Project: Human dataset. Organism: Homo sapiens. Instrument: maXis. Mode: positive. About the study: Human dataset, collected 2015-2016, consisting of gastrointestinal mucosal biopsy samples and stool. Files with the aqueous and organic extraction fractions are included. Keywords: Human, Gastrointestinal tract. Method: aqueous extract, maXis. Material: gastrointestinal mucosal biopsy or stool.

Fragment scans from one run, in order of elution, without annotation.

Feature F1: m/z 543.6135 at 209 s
(129.101,0.828); (136.074,0.358); (147.113,0.363); (183.114,0.303); (185.089,0.598); (213.086,1.000); (226.153,0.874); (246.178,0.487); (284.124,0.780); (306.145,0.322)

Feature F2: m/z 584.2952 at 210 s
(110.070,0.220); (129.101,1.000); (136.074,0.635); (137.076,0.229); (157.095,0.305); (187.146,0.248); (201.125,0.234); (226.152,0.241); (240.137,0.225); (413.197,0.287)

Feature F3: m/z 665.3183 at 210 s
(110.073,0.113); (129.104,0.139); (136.075,0.140); (159.076,0.104); (198.089,0.119); (538.504,0.094); (602.019,0.105); (622.027,1.000); (623.035,0.298); (625.267,0.101)

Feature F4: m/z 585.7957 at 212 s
(104.055,0.349); (129.101,0.389); (136.076,1.000); (161.077,0.205); (189.067,0.401); (302.095,0.357); (308.171,0.166); (412.743,0.193); (470.215,0.231); (551.813,0.296)

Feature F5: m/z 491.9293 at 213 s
(129.101,0.848); (157.063,0.432); (187.108,0.463); (226.151,0.382); (244.165,1.000); (245.167,0.368); (283.135,0.287); (290.096,0.336); (301.150,0.426); (414.233,0.507)

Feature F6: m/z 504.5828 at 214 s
(129.102,1.000); (136.075,0.374); (171.078,0.358); (217.079,0.358); (219.081,0.407); (227.064,0.258); (230.149,0.482); (233.094,0.354); (245.075,0.272); (261.087,0.335)

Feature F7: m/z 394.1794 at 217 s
(104.053,0.313); (110.071,0.216); (120.082,0.228); (136.073,0.230); (153.101,1.000); (201.105,0.410); (202.109,0.244); (247.110,0.257); (331.955,0.249); (373.963,0.224)

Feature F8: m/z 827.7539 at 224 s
(129.102,1.000); (183.148,0.190); (185.093,0.166); (187.070,0.163); (213.090,0.215); (217.080,0.132); (226.117,0.341); (240.132,0.122); (244.129,0.255); (585.253,0.163)

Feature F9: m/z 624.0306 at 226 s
(477.989,0.039); (540.005,0.119); (558.017,0.037); (622.029,1.000)

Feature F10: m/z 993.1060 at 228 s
(129.101,1.000); (183.152,0.200); (226.120,0.236); (244.128,0.208); (313.183,0.189); (344.122,0.203); (491.205,0.203); (821.931,0.240); (831.397,0.198); (990.514,0.193)

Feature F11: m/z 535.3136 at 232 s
(129.103,0.639); (171.114,0.408); (198.124,0.571); (199.106,0.398); (226.118,1.000); (227.121,0.310); (311.194,0.349); (325.187,0.465); (330.203,0.355); (495.250,0.386)

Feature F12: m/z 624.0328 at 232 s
(477.988,0.049); (540.006,0.123); (558.016,0.037); (622.029,1.000)

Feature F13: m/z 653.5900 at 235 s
(129.102,1.000); (201.122,0.304); (242.184,0.219); (267.109,0.231); (355.158,0.259); (449.206,0.279); (497.261,0.213); (499.284,0.194); (506.217,0.197); (572.292,0.306)

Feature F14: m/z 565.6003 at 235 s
(102.054,0.269); (129.101,1.000); (181.100,0.292); (215.141,0.371); (226.118,0.263); (240.134,0.294); (262.141,0.294); (282.111,0.253); (405.202,0.284); (467.252,0.263)

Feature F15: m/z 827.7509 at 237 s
(129.101,1.000); (130.104,0.158); (183.146,0.149); (213.088,0.193); (226.118,0.266); (240.132,0.217); (244.128,0.204); (313.187,0.189); (344.129,0.185); (415.162,0.209)

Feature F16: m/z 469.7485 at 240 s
(110.070,0.948); (120.080,0.475); (130.089,0.332); (141.100,0.367); (169.094,0.258); (181.103,0.340); (209.100,0.282); (262.135,0.722); (280.138,1.000); (281.142,0.365)

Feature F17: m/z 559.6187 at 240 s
(120.081,0.732); (129.102,0.631); (200.104,0.293); (226.117,0.588); (226.159,0.295); (240.139,0.341); (249.120,0.517); (298.145,0.313); (315.167,1.000); (502.262,0.300)

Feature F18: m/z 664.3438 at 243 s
(216.101,0.134); (219.070,0.167); (310.164,0.145); (338.152,0.136); (443.316,0.130); (455.994,0.179); (456.991,0.134); (540.012,0.188); (622.028,1.000); (656.369,0.149)

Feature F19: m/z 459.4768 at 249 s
(110.071,0.757); (120.080,0.484); (129.103,0.232); (130.087,0.279); (136.073,1.000); (147.114,0.250); (207.123,0.256); (235.117,0.304); (237.122,0.406); (285.131,0.258)

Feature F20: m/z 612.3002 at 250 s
(110.070,0.354); (120.080,0.312); (129.103,0.220); (136.073,0.328); (166.058,0.324); (213.116,0.220); (235.118,0.370); (237.123,1.000); (265.116,0.215); (397.684,0.274)

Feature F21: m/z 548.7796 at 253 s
(101.068,0.199); (120.082,0.215); (129.101,0.680); (136.076,0.283); (159.111,1.000); (183.115,0.208); (216.136,0.301); (229.128,0.215); (243.142,0.292); (292.096,0.252)

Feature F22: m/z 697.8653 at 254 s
(104.052,0.311); (129.103,0.674); (169.133,0.948); (187.143,0.590); (197.127,1.000); (215.139,0.598); (310.213,0.306); (486.171,0.397); (616.320,0.373); (622.032,0.333)

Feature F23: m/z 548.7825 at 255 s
(110.067,0.296); (129.102,0.256); (159.111,1.000); (184.107,0.230); (187.107,0.294); (197.129,0.254); (226.116,0.315); (243.149,0.220); (354.140,0.222); (520.320,0.244)

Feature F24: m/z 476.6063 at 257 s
(129.102,1.000); (173.127,0.579); (185.091,0.591); (195.114,0.332); (198.087,0.468); (240.132,0.618); (258.144,0.473); (276.155,0.327); (298.171,0.353); (404.245,0.505)

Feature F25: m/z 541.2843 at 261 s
(120.080,1.000); (129.102,0.515); (148.057,0.275); (172.113,0.301); (183.149,0.252); (201.124,0.289); (219.151,0.361); (298.102,0.259); (315.121,0.352); (389.194,0.259)

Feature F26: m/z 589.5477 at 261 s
(129.100,0.548); (136.075,1.000); (150.059,0.217); (159.113,0.324); (169.096,0.211); (199.104,0.206); (217.083,0.229); (229.125,0.266); (251.097,0.211); (264.108,0.239)

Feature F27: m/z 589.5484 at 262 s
(119.048,0.248); (136.075,1.000); (159.111,0.241); (200.135,0.149); (209.087,0.244); (212.101,0.273); (216.138,0.155); (223.106,0.179); (233.089,0.169); (301.149,0.181)

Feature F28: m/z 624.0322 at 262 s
(475.993,0.031); (477.990,0.046); (540.005,0.105); (558.016,0.044); (622.029,1.000)

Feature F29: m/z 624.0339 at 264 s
(393.969,0.032); (477.988,0.052); (540.004,0.138); (558.013,0.049); (622.029,1.000); (624.032,0.032)

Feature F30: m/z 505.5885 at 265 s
(101.069,0.210); (110.072,0.230); (120.081,1.000); (129.101,0.315); (158.094,0.216); (175.069,0.212); (201.116,0.247); (260.092,0.208); (296.197,0.228); (359.190,0.197)

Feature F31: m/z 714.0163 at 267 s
(120.079,1.000); (129.101,0.557); (136.077,0.322); (207.112,0.408); (226.154,0.507); (249.121,0.538); (277.117,0.654); (284.121,0.530); (320.120,0.445); (471.329,0.448)

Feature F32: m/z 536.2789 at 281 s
(120.079,0.671); (129.100,0.308); (206.100,0.806); (207.106,0.249); (248.161,0.543); (251.119,1.000); (252.123,0.537); (253.113,0.248); (349.204,0.304); (446.261,0.400)

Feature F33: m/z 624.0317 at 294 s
(393.971,0.036); (477.989,0.050); (540.004,0.134); (558.015,0.053); (622.029,1.000)

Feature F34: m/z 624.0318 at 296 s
(477.989,0.056); (540.005,0.109); (558.013,0.042); (622.028,1.000)

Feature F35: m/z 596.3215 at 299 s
(104.051,0.201); (129.101,0.456); (167.080,0.278); (169.136,0.203); (173.128,0.467); (185.089,0.230); (201.121,1.000); (229.118,0.303); (300.150,0.247); (404.241,0.340)

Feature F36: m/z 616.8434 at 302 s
(129.108,0.343); (217.130,1.000); (245.126,0.394); (246.131,0.374); (335.167,0.354); (339.223,0.350); (358.235,0.437); (369.244,0.413); (440.235,0.350); (558.027,0.350)

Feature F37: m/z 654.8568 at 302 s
(136.074,0.164); (185.164,0.608); (213.160,1.000); (214.165,0.137); (235.144,0.193); (256.143,0.123); (263.138,0.131); (284.140,0.167); (312.227,0.345); (417.708,0.373)

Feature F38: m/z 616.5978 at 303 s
(129.070,0.397); (143.119,0.406); (215.133,0.397); (217.134,0.828); (218.131,0.369); (245.128,1.000); (399.272,0.324); (456.000,0.369); (475.249,0.320); (488.243,0.328)

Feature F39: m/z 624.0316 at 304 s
(455.988,0.036); (477.988,0.054); (540.005,0.132); (558.016,0.045); (622.029,1.000)

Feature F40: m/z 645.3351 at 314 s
(129.102,1.000); (136.078,0.713); (140.071,0.659); (201.122,0.853); (240.137,0.736); (428.170,0.752); (441.265,0.589); (453.211,0.604); (550.789,0.620); (602.042,0.651)

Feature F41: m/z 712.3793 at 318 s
(120.081,0.556); (129.101,0.595); (155.077,0.293); (183.076,0.403); (240.095,1.000); (244.129,0.356); (258.108,0.714); (260.088,0.372); (357.172,0.664); (430.191,0.457)

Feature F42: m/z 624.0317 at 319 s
(455.985,0.031); (477.987,0.048); (540.006,0.122); (558.017,0.040); (622.029,1.000)

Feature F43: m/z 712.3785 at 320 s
(129.103,0.559); (143.118,0.329); (183.077,0.435); (228.134,0.334); (240.097,0.493); (258.108,1.000); (331.161,0.722); (357.176,0.643); (359.160,0.336); (430.193,0.378)

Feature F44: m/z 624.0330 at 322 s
(475.991,0.037); (477.987,0.053); (540.006,0.123); (558.015,0.049); (622.028,1.000)

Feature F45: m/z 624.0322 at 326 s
(393.969,0.037); (477.989,0.045); (540.005,0.120); (558.016,0.046); (622.028,1.000)

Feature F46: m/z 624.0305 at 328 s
(477.987,0.063); (540.005,0.125); (558.015,0.050); (622.029,1.000)

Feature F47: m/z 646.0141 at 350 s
(120.082,0.261); (157.101,0.163); (235.132,0.167); (311.183,0.165); (321.212,0.170); (417.819,0.201); (530.384,0.165); (540.007,0.165); (622.036,0.272); (644.007,1.000)

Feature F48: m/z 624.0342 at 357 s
(475.994,0.033); (477.988,0.059); (540.005,0.126); (558.016,0.044); (622.028,1.000); (624.030,0.030)

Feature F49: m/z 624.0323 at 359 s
(393.970,0.036); (475.993,0.037); (477.988,0.055); (540.006,0.142); (558.017,0.044); (622.029,1.000); (624.031,0.034)

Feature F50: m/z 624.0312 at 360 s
(393.968,0.040); (477.989,0.058); (540.007,0.134); (558.012,0.044); (622.029,1.000); (624.029,0.031)

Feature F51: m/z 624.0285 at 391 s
(393.971,0.035); (455.985,0.032); (475.994,0.035); (477.988,0.046); (540.005,0.162); (558.017,0.050); (622.029,1.000)

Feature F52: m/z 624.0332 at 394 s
(393.969,0.030); (455.987,0.031); (475.991,0.033); (477.988,0.049); (540.005,0.128); (558.015,0.038); (622.029,1.000)

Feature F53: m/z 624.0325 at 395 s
(393.970,0.046); (455.984,0.033); (475.993,0.032); (477.989,0.068); (540.004,0.141); (558.015,0.053); (622.029,1.000); (624.031,0.033)

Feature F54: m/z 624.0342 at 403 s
(393.970,0.033); (455.987,0.031); (475.992,0.034); (477.987,0.053); (540.004,0.137); (558.017,0.053); (622.029,1.000); (624.032,0.032)

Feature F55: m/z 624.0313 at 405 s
(477.988,0.053); (540.005,0.128); (558.015,0.039); (622.029,1.000)

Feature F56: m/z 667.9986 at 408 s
(120.084,0.103); (129.102,0.108); (213.085,0.132); (393.967,0.102); (467.037,0.125); (477.982,0.135); (522.953,0.107); (558.024,0.117); (622.029,1.000); (623.023,0.339)

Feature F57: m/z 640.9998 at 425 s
(129.106,0.722); (240.140,0.583); (358.436,0.591); (379.149,0.591); (409.999,0.730); (493.248,0.600); (508.930,0.591); (517.985,0.600); (539.747,0.652); (622.014,1.000)

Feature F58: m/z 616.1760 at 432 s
(120.082,0.205); (212.144,0.152); (303.951,0.152); (428.169,0.154); (544.138,0.169); (555.184,0.205); (557.161,0.845); (558.169,0.352); (614.176,0.220); (616.174,1.000)

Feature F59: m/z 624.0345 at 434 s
(393.969,0.036); (475.993,0.031); (477.989,0.063); (540.005,0.113); (558.016,0.047); (622.029,1.000)

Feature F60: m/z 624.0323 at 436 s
(393.971,0.034); (475.993,0.040); (477.989,0.060); (540.005,0.129); (558.015,0.052); (622.029,1.000); (624.034,0.034)
